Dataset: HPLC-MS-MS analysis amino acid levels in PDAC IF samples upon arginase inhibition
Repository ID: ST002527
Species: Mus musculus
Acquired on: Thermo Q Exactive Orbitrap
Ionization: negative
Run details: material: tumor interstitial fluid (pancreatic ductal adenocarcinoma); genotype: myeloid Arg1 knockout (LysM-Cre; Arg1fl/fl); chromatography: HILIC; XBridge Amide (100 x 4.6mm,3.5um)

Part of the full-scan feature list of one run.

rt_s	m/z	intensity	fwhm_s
680	262.9551	1.5e4	34
682	288.9086	3.3e4	49
682	135.8947	2.9e4	52
682	119.0314	2.7e4	11
682	140.9862	2.4e4	12
682	141.0362	1.7e4	29
682	150.0021	1.5e4	33
683	142.9986	1.4e5	18
683	89.0025	1.1e5	15
683	125.9001	3.5e4	34
683	270.7783	3.0e4	55
683	78.9191	1.7e4	38
685	112.0516	7.0e5	9
685	98.9718	6.8e5	18
685	141.0115	1.0e5	46
685	156.9845	3.7e4	32
685	314.9803	2.4e4	74
685	178.8406	2.3e4	63
685	119.0305	2.3e4	104
686	134.8947	2.4e5	53
686	136.8916	7.7e4	53
686	201.1356	6.2e4	21
686	135.0298	3.4e4	14
686	236.0047	2.5e4	74
686	101.9807	1.6e4	23
688	202.9874	1.7e4	141
689	111.0200	5.3e5	88
689	137.0239	2.8e4	18
689	121.0131	1.9e4	47
689	105.9893	1.5e4	18
691	89.0480	9.1e4	8
691	89.0341	6.1e4	6
691	140.9862	2.6e4	17
691	162.9399	1.8e4	20
692	85.9999	5.3e4	29
692	61.9898	2.5e4	23
692	238.8916	2.2e4	24
694	112.0516	6.9e5	56
694	141.0123	6.8e4	15
694	320.0476	1.8e4	14
695	131.0826	7.6e5	6
695	103.0400	4.3e5	94
695	135.0298	6.4e4	6
695	156.9856	2.3e4	22
695	62.0014	1.5e4	61
697	137.1046	7.3e5	25
697	133.0102	2.6e4	36
699	73.0296	4.0e5	279
699	133.0196	2.8e4	28
699	97.9757	1.7e4	53
700	138.0493	1.3e5	10
700	138.0853	7.1e4	31
701	138.0877	2.6e5	10
701	135.0300	8.4e4	13
701	138.0816	4.8e4	24
701	163.0247	3.5e4	64
701	137.3394	2.6e4	15
701	151.0514	2.0e4	45
703	138.1364	1.3e5	6
703	212.0259	7.2e4	30
703	223.0709	4.6e4	31
703	198.0490	4.5e4	27
703	318.0737	4.2e4	28
703	138.8526	2.9e4	13
703	258.1175	2.4e4	21
703	178.0861	2.4e4	29
704	131.0906	1.5e5	7
704	196.0518	1.2e5	30
704	60.0198	3.4e4	12
704	137.3411	2.7e4	25
704	274.0260	2.5e4	19
704	127.9983	2.2e4	13
704	334.0476	2.1e4	36
704	131.0462	2.0e4	49
704	137.0407	1.7e4	33
704	96.9600	1.5e4	9
706	191.0198	7.2e5	76
706	195.0510	5.0e5	46
706	276.1282	6.2e4	21
706	146.0457	6.0e4	55
706	321.1595	5.0e4	24
706	124.9993	3.6e4	50
706	133.0090	3.1e4	42
706	141.0631	2.3e4	16
706	269.2485	1.8e4	82
707	138.2637	8.8e4	31
707	299.1760	7.6e4	22
707	315.1502	6.3e4	22
707	132.0304	5.8e4	48
707	238.0684	4.0e4	34
707	85.0082	3.8e4	24
707	137.9249	3.1e4	31
707	174.0701	2.7e4	23
707	229.0594	2.6e4	31
707	148.0335	2.6e4	33
707	219.0931	2.4e4	15
707	397.1535	2.2e4	21
707	174.0409	1.6e4	28
709	220.0964	6.0e5	30
709	115.0037	2.2e5	128
